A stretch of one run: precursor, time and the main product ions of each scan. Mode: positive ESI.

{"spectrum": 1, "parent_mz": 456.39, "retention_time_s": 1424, "mz": [144.0273, 412.4762, 200.1084, 369.3179, 413.4652, 145.1043, 370.3365, 162.0554, 218.0603, 201.0903], "height": [999, 472, 276, 235, 121, 114, 75, 75, 40, 31]}

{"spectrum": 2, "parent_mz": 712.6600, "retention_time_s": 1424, "mz": [456.3553, 474.3553, 488.3276, 501.4595, 502.4655, 483.3901, 457.3805, 470.3917, 484.4094, 475.4738, 428.3447, 236.0918, 500.5424, 571.4014, 442.3864, 570.4224, 473.3765, 429.3550, 446.3702, 482.3652, 447.4095, 455.3518, 460.4042, 454.3713, 485.4191, 489.4864, 472.4058, 471.4300, 503.4117, 237.1791, 443.3551, 458.4886, 569.5958, 461.4172, 556.2728, 448.3990], "height": [999, 965, 453, 451, 432, 415, 397, 394, 363, 350, 331, 323, 303, 270, 254, 231, 217, 216, 204, 197, 166, 160, 130, 124, 118, 113, 99, 91, 87, 77, 58, 46, 44, 40, 34, 33]}

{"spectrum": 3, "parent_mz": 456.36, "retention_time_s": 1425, "mz": [144.0252, 412.3979, 369.2707, 200.0517, 162.0611, 145.0475, 370.2634, 368.1245, 201.1317], "height": [999, 349, 331, 209, 78, 77, 43, 38, 25]}

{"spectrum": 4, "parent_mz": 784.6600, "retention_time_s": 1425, "mz": [528.3661, 456.3521, 474.4252, 643.3555, 504.3667, 522.3635, 480.3964, 546.3676, 498.3812, 465.1713, 236.1781, 529.3669, 505.3880, 481.3242, 457.4363, 547.3621, 523.3381, 475.4685, 499.4248, 749.3665, 437.3044, 644.4956, 541.5435, 559.4813, 454.4713, 558.3994, 472.4930, 473.5461, 479.5063, 482.3386, 478.3760, 503.3481, 502.4042, 500.4280, 496.3664, 506.3792], "height": [999, 976, 937, 920, 904, 888, 848, 654, 601, 509, 378, 347, 313, 286, 279, 277, 264, 216, 216, 210, 172, 159, 141, 131, 130, 105, 104, 101, 95, 85, 85, 78, 75, 75, 69, 66]}

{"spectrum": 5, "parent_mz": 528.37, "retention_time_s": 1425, "mz": [484.4496, 200.0911, 144.0177, 441.3148, 485.5239, 218.1212, 162.0613, 442.4007, 509.3849, 482.4978, 501.3592, 145.1435, 173.2250, 163.0678, 168.8838, 262.2377], "height": [999, 349, 327, 202, 155, 147, 130, 115, 84, 46, 43, 37, 35, 33, 23, 20]}

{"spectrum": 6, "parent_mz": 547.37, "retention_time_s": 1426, "mz": [237.1167, 219.2364, 473.3649, 311.3017, 313.3320, 163.0355, 293.0945, 312.3090, 285.2249, 191.0564, 209.1487, 235.2268, 173.1306, 295.3135, 491.5871, 217.1092, 286.2833, 263.3294, 153.0903, 455.5226, 361.3698, 181.0549, 247.2627, 299.2509, 265.2808, 245.1440], "height": [999, 293, 118, 109, 108, 89, 77, 74, 62, 62, 55, 53, 52, 49, 41, 39, 35, 30, 29, 26, 25, 25, 23, 22, 22, 21]}

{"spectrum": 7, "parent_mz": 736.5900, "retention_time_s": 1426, "mz": [456.3931, 474.3535, 480.3992, 498.3010, 595.4536, 457.3693, 236.0766, 475.4285, 481.3950, 499.3926, 484.4094, 500.4157, 502.4200, 482.3977, 454.3801, 472.3441, 452.2943, 479.5546, 483.3376, 501.4550, 503.3948, 470.4949, 596.4656, 485.3494, 594.7628, 473.3522, 453.3586, 237.1134, 468.4031, 478.3911, 496.3960, 512.4531, 530.3607, 476.5145, 428.5200], "height": [999, 965, 800, 740, 348, 331, 320, 319, 305, 290, 278, 223, 220, 216, 194, 132, 130, 107, 100, 86, 86, 84, 73, 65, 65, 60, 54, 51, 43, 41, 30, 29, 26, 26, 21]}

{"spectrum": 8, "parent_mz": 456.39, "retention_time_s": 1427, "mz": [144.0828, 412.4812, 200.0786, 368.8652, 413.3995, 162.0268, 145.0864, 218.1607, 411.7333, 370.2372, 201.1758, 397.2433], "height": [999, 453, 205, 141, 121, 110, 109, 84, 69, 60, 56, 27]}

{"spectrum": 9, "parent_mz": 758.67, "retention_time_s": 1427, "mz": [456.2883, 474.3547, 502.3901, 520.3072, 480.3932, 498.3737, 478.3134, 496.3944, 236.1380, 522.4156, 503.4156, 457.3331, 504.3696, 475.4045, 521.3560, 454.3989, 479.3115, 617.3632, 481.4238, 472.3830, 499.3647, 523.3122, 428.2916, 505.4814, 497.3956, 482.4016, 446.3560, 547.4526, 500.4716, 529.5117, 528.3996, 530.4415, 476.3533, 494.3881, 429.4637, 447.4139], "height": [999, 928, 672, 451, 392, 379, 362, 358, 350, 244, 213, 210, 205, 193, 186, 160, 156, 143, 128, 119, 119, 100, 94, 87, 87, 82, 79, 76, 76, 65, 51, 50, 46, 44, 43, 40]}

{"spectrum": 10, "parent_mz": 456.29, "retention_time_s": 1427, "mz": [144.0397, 412.5007, 369.3329, 200.0983, 162.0102, 144.9453, 413.4909, 411.8633, 370.2954], "height": [999, 518, 353, 251, 107, 95, 93, 60, 54]}

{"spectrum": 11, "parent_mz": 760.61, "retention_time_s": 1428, "mz": [480.4269, 530.4505, 512.3962, 498.3513, 448.3237, 236.1059, 456.3594, 481.4041, 499.4367, 466.2868, 531.5250, 457.3762, 474.4164, 513.3799, 475.4327, 503.3705, 522.4226, 497.5745, 504.3837, 479.5458, 549.4566, 521.4263, 500.5085, 313.3195, 523.4144, 482.4734, 449.3622, 619.4388, 502.4041, 478.3325, 496.4214, 520.3869, 476.4024, 505.4904, 467.3188, 339.2642], "height": [999, 997, 875, 852, 548, 363, 350, 350, 349, 317, 313, 295, 280, 263, 250, 212, 196, 190, 184, 168, 149, 148, 135, 134, 132, 125, 123, 113, 109, 106, 105, 103, 95, 94, 81, 78]}

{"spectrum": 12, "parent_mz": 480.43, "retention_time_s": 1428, "mz": [144.0104, 436.3943, 393.2447, 200.0623, 437.4718, 145.0311, 162.1824, 394.2661, 218.0069, 201.1234, 163.1797], "height": [999, 624, 370, 242, 139, 116, 110, 86, 74, 23, 21]}

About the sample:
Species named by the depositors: Uncultured marine microbial community
Mass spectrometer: LTQ
Method: positive ionization, LTQ
Extract: intact polar lipids
Material: marine particulate organic matter
Setting: water column depth 140 m
Dataset: Intact Polar Lipids from Marine Particulate Org Surface
MassIVE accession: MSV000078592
